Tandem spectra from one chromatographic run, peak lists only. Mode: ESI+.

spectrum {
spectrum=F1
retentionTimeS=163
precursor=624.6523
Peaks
185.0928 <100>
244.1243 <94>
157.0992 <81>
182.0787 <79>
396.1896 <60>
622.0224 <55>
545.2825 <51>
186.0872 <50>
203.1007 <48>
187.1000 <44>
269.1286 <44>
240.1337 <44>
379.1682 <42>
283.1445 <42>
609.2592 <41>
339.1637 <39>
392.1527 <38>
235.1058 <36>
}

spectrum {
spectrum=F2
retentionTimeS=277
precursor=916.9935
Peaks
469.1896 <100>
331.2350 <44>
632.2523 <39>
633.2480 <36>
447.6713 <35>
229.1222 <34>
850.0436 <34>
523.7241 <34>
908.4381 <32>
386.0263 <31>
201.1228 <31>
489.2585 <31>
287.1744 <30>
379.1868 <30>
277.1175 <30>
441.2058 <30>
482.7026 <30>
762.3354 <29>
}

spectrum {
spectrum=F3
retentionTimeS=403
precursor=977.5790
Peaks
454.2908 <100>
339.2881 <23>
313.2732 <19>
436.2822 <13>
314.2755 <13>
524.2953 <13>
437.2833 <12>
524.1564 <11>
120.0808 <11>
591.2313 <11>
289.0944 <10>
101.0660 <10>
155.0084 <10>
184.0803 <10>
427.2498 <10>
592.3391 <10>
193.9511 <9>
455.2960 <9>
}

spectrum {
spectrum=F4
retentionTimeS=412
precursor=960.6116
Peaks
480.3079 <100>
438.2968 <65>
522.3545 <57>
339.2934 <37>
184.0732 <33>
524.2802 <31>
544.3390 <31>
481.3105 <28>
462.3020 <19>
340.2944 <14>
419.2542 <13>
463.3024 <11>
523.3611 <11>
482.2527 <10>
504.4250 <9>
525.2728 <9>
439.2967 <9>
524.3588 <8>
}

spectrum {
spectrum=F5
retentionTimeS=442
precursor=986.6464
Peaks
482.3222 <100>
504.3042 <68>
341.3024 <45>
505.3104 <36>
464.3112 <23>
343.3117 <15>
342.3065 <14>
483.3242 <13>
184.0749 <12>
482.2267 <11>
190.0179 <10>
203.0642 <10>
656.1172 <10>
464.3835 <10>
593.3772 <9>
627.5436 <9>
310.3156 <9>
484.3428 <9>
}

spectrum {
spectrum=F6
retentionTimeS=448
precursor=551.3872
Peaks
184.0728 <100>
367.3209 <53>
186.0788 <18>
489.2916 <17>
104.1088 <15>
173.0262 <14>
324.2324 <14>
93.0749 <13>
158.0874 <13>
334.1070 <13>
66.9871 <13>
95.0859 <12>
293.2904 <12>
285.1533 <11>
271.2354 <11>
491.2462 <11>
492.2793 <11>
224.0315 <11>
}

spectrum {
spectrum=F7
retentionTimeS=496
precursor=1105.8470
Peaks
725.5552 <100>
726.5591 <34>
666.4797 <13>
785.5184 <11>
403.2735 <9>
697.5115 <9>
726.6398 <8>
727.5679 <8>
493.7234 <6>
428.2822 <6>
686.7595 <6>
664.9976 <6>
251.1568 <5>
728.6758 <5>
601.5410 <5>
276.0929 <5>
655.0389 <5>
317.9104 <5>
}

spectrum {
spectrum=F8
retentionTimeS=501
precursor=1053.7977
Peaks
725.5518 <100>
726.5595 <70>
666.4866 <18>
184.0704 <14>
723.5420 <10>
637.2621 <9>
542.4850 <8>
554.3766 <8>
727.5825 <8>
726.6714 <7>
441.1927 <7>
725.7430 <7>
413.1877 <7>
727.5218 <7>
942.4965 <7>
494.3417 <7>
628.1766 <7>
664.4129 <7>
}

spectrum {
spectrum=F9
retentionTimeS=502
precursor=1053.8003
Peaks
725.5554 <100>
726.5510 <39>
666.4842 <16>
727.5655 <15>
666.4913 <14>
723.5312 <13>
711.5569 <11>
835.6735 <11>
697.5226 <11>
536.7883 <10>
668.4564 <10>
908.5281 <10>
596.3008 <10>
724.1477 <9>
894.4661 <9>
667.4812 <9>
227.0737 <9>
698.5143 <9>
}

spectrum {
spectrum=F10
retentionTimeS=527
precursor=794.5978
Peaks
184.0728 <100>
605.5443 <37>
606.5514 <35>
726.5578 <18>
607.5527 <17>
340.2882 <13>
725.5483 <12>
265.2516 <12>
194.9998 <12>
736.5421 <11>
125.0009 <9>
352.2920 <9>
185.0741 <8>
666.4774 <8>
794.6076 <8>
591.5500 <8>
341.3084 <7>
339.2832 <7>
}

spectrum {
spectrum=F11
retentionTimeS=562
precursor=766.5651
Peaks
184.0731 <100>
185.0776 <15>
86.0973 <14>
763.5980 <12>
578.5167 <11>
186.0755 <10>
146.9834 <10>
623.4948 <9>
709.5180 <9>
577.5189 <9>
708.5025 <9>
766.5579 <8>
83.0904 <8>
592.3862 <8>
575.5016 <7>
605.5559 <7>
307.3002 <7>
137.0883 <7>
}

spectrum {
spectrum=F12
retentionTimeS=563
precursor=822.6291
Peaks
184.0737 <100>
305.9800 <27>
185.0746 <15>
86.0997 <12>
756.5559 <11>
185.0097 <10>
763.5767 <10>
128.1546 <10>
141.0760 <10>
528.3439 <9>
140.0767 <9>
146.9829 <8>
341.2823 <8>
399.2500 <8>
421.0197 <8>
465.1902 <8>
549.2222 <8>
509.1521 <8>
}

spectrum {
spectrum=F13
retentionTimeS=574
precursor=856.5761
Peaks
856.5750 <100>
184.0742 <93>
185.0744 <26>
853.7013 <21>
305.9768 <17>
794.6151 <16>
125.0033 <15>
386.7302 <14>
725.5134 <14>
198.9722 <14>
297.0785 <14>
612.2954 <14>
260.9505 <13>
788.5300 <13>
853.6246 <13>
226.9442 <13>
292.1107 <13>
299.0003 <12>
}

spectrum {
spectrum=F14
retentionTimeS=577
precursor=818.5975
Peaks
184.0731 <100>
631.5582 <33>
818.5961 <22>
509.2774 <19>
816.5823 <18>
702.4929 <16>
760.5868 <16>
137.1302 <16>
86.1005 <15>
677.4586 <15>
759.5234 <15>
329.2492 <14>
664.3982 <14>
599.5098 <13>
814.6478 <13>
159.1367 <13>
177.1138 <13>
167.1469 <12>
}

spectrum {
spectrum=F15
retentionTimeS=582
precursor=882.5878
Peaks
882.5888 <100>
184.0695 <33>
879.4781 <19>
268.0132 <16>
261.2129 <15>
512.1821 <15>
683.4843 <15>
562.7330 <14>
194.9930 <13>
846.4117 <13>
768.8627 <13>
812.5804 <12>
811.6127 <12>
294.9433 <12>
605.5595 <12>
698.5518 <12>
811.5699 <12>
302.7958 <11>
}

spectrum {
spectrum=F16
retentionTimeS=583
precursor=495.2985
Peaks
495.2979 <100>
184.8886 <8>
252.8712 <5>
493.5547 <5>
270.3227 <5>
152.0673 <5>
409.9729 <5>
419.3519 <5>
282.8450 <5>
184.0748 <4>
242.2933 <4>
95.0856 <4>
153.0543 <4>
480.7477 <4>
269.0952 <4>
343.9933 <4>
231.0932 <4>
315.2642 <4>
}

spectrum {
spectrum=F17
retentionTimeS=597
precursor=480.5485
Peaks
480.5479 <100>
256.3022 <11>
176.0677 <9>
337.1006 <9>
102.0959 <9>
134.0239 <8>
176.1495 <8>
184.8887 <7>
82.9454 <7>
323.0099 <7>
160.0407 <7>
429.2166 <7>
235.0694 <7>
174.9931 <7>
242.2770 <7>
195.0269 <6>
228.2380 <6>
464.5126 <6>
}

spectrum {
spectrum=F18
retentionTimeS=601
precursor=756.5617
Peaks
184.0744 <100>
146.9834 <19>
185.0765 <18>
255.1613 <14>
316.7917 <14>
574.4864 <13>
591.5496 <13>
336.3427 <13>
66.0614 <12>
207.9949 <12>
697.4732 <12>
334.8787 <12>
119.0876 <12>
124.9990 <11>
164.0059 <11>
196.8693 <11>
216.9275 <11>
474.3026 <11>
}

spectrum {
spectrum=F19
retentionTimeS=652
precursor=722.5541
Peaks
722.5535 <100>
441.1846 <6>
361.2725 <6>
133.9940 <6>
250.8827 <6>
121.1113 <6>
184.0293 <6>
387.2268 <6>
104.9966 <6>
135.0049 <5>
275.7825 <5>
679.4614 <5>
365.1353 <5>
212.0016 <5>
216.9243 <5>
542.5105 <5>
652.4467 <5>
348.9447 <5>
}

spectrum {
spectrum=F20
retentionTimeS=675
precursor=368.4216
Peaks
368.4212 <100>
162.0557 <13>
254.0624 <11>
148.0345 <10>
110.1084 <10>
223.0916 <10>
140.9030 <9>
325.3385 <8>
153.1671 <8>
162.9933 <8>
139.0755 <8>
151.0146 <8>
326.1780 <8>
87.9760 <7>
324.3138 <7>
344.7302 <7>
275.1413 <6>
366.2527 <6>
}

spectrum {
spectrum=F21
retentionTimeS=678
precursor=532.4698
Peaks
532.4676 <100>
529.3805 <53>
216.0992 <47>
90.9792 <45>
213.0505 <45>
311.2955 <45>
474.2279 <45>
105.0026 <43>
206.8978 <43>
249.1066 <42>
327.2318 <41>
239.0940 <40>
90.9128 <39>
120.0089 <39>
188.1209 <37>
283.8122 <37>
284.2949 <37>
133.0910 <36>
}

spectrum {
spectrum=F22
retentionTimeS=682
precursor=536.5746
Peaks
536.5751 <100>
299.0616 <59>
149.0453 <23>
282.2802 <19>
300.0609 <16>
284.2960 <15>
167.0550 <13>
345.9720 <12>
239.0930 <10>
359.0219 <10>
415.0345 <9>
344.9731 <9>
299.3036 <9>
262.2526 <8>
281.0484 <8>
283.2839 <8>
301.0558 <8>
162.0494 <8>
}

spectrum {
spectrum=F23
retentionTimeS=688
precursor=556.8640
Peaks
176.0669 <100>
226.9486 <77>
229.0407 <58>
223.0930 <51>
128.9548 <50>
295.8947 <49>
262.9457 <48>
120.9847 <47>
245.9454 <45>
80.9499 <45>
110.0695 <45>
90.9832 <44>
248.1169 <44>
301.8572 <43>
330.9906 <43>
132.9860 <41>
299.0593 <41>
158.9636 <40>
}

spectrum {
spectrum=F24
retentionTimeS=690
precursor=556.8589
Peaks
226.9481 <100>
298.9612 <75>
352.8980 <63>
218.9196 <61>
203.1293 <49>
449.2542 <45>
204.0654 <45>
317.9242 <44>
327.2080 <44>
266.8467 <43>
184.9931 <43>
176.0754 <41>
215.1972 <41>
270.9724 <41>
323.8675 <41>
352.3503 <40>
287.1104 <39>
496.5670 <39>
}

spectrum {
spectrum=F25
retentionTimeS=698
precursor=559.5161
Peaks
559.5176 <100>
226.9538 <38>
162.0525 <29>
216.9237 <28>
135.0016 <24>
306.9344 <21>
476.2657 <21>
90.9775 <20>
355.0803 <20>
134.0240 <20>
233.0229 <20>
262.2528 <20>
551.4607 <20>
111.0602 <19>
148.0122 <19>
313.1332 <19>
160.0358 <19>
415.2841 <18>
}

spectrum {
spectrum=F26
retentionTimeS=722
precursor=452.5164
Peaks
452.5146 <100>
135.0032 <23>
216.9227 <21>
104.0065 <17>
256.3235 <16>
362.9695 <14>
80.9494 <14>
179.0895 <14>
217.1900 <13>
146.0195 <13>
319.1794 <13>
90.9770 <13>
254.0530 <12>
229.0605 <12>
293.0957 <11>
450.9948 <11>
120.0173 <11>
255.0520 <10>
}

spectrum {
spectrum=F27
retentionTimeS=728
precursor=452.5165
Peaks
452.5147 <100>
135.0017 <25>
134.0189 <16>
98.9882 <15>
450.5309 <14>
90.9805 <13>
162.9935 <13>
325.0987 <12>
213.0210 <12>
104.0083 <12>
191.0630 <11>
140.8981 <11>
391.2455 <10>
162.0483 <10>
217.0525 <10>
318.9949 <10>
168.0289 <10>
214.2517 <10>
}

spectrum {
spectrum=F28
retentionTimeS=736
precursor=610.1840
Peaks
355.0703 <100>
299.0636 <54>
285.0087 <46>
239.0954 <37>
356.0699 <36>
149.0448 <26>
281.0507 <20>
167.0548 <16>
357.0663 <15>
221.0864 <14>
400.9791 <14>
418.9937 <13>
303.0197 <12>
419.9969 <12>
268.9785 <11>
300.0602 <11>
344.9720 <11>
415.0416 <10>
}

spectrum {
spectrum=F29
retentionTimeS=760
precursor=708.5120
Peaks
551.3273 <100>
607.3896 <83>
663.4519 <60>
495.2653 <49>
608.3956 <45>
552.3307 <43>
664.4512 <34>
439.2007 <18>
496.2669 <18>
610.4034 <9>
553.3298 <9>
440.2063 <8>
184.0703 <7>
216.9195 <6>
607.4794 <6>
383.1382 <6>
609.3960 <6>
169.1937 <5>
}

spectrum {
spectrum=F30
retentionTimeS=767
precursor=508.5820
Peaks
508.5805 <100>
135.0035 <25>
216.9240 <23>
304.7990 <22>
282.2971 <17>
218.9165 <17>
284.2945 <16>
427.2126 <14>
151.0957 <14>
147.0211 <13>
282.0366 <13>
371.2142 <13>
372.0707 <13>
506.5211 <13>
355.0569 <13>
226.9479 <13>
258.0839 <13>
481.1314 <13>
}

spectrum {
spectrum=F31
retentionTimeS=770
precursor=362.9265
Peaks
158.9640 <100>
90.9775 <43>
176.0624 <20>
175.0352 <14>
161.0785 <13>
299.2273 <13>
107.0886 <12>
200.1263 <12>
207.1555 <12>
303.1325 <12>
184.8906 <12>
208.1696 <12>
361.1978 <11>
103.0099 <11>
361.2423 <11>
148.0763 <11>
230.0041 <11>
269.0829 <11>
}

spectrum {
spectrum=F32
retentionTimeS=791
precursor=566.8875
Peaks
226.9507 <100>
216.9237 <28>
227.9548 <23>
158.9631 <23>
210.8795 <15>
122.0512 <13>
163.0011 <13>
90.9776 <13>
74.0065 <13>
267.8961 <12>
497.3150 <12>
437.2213 <12>
371.1593 <11>
162.0432 <11>
176.9677 <11>
195.1235 <11>
333.2495 <11>
361.1655 <11>
}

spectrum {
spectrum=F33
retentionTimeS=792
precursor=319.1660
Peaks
319.1653 <100>
213.1130 <22>
237.1128 <20>
236.1020 <17>
278.1390 <12>
107.0637 <12>
304.1502 <8>
251.1279 <8>
238.1059 <8>
317.1446 <6>
149.0767 <6>
195.0931 <6>
196.1023 <6>
147.0762 <6>
262.1812 <6>
197.0796 <6>
174.0631 <6>
199.1063 <5>
}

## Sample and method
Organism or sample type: Homo sapiens
Instrument: maXis
Material: sputum
Method: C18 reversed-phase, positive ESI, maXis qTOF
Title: Cross Sectional CF Sputum Samples
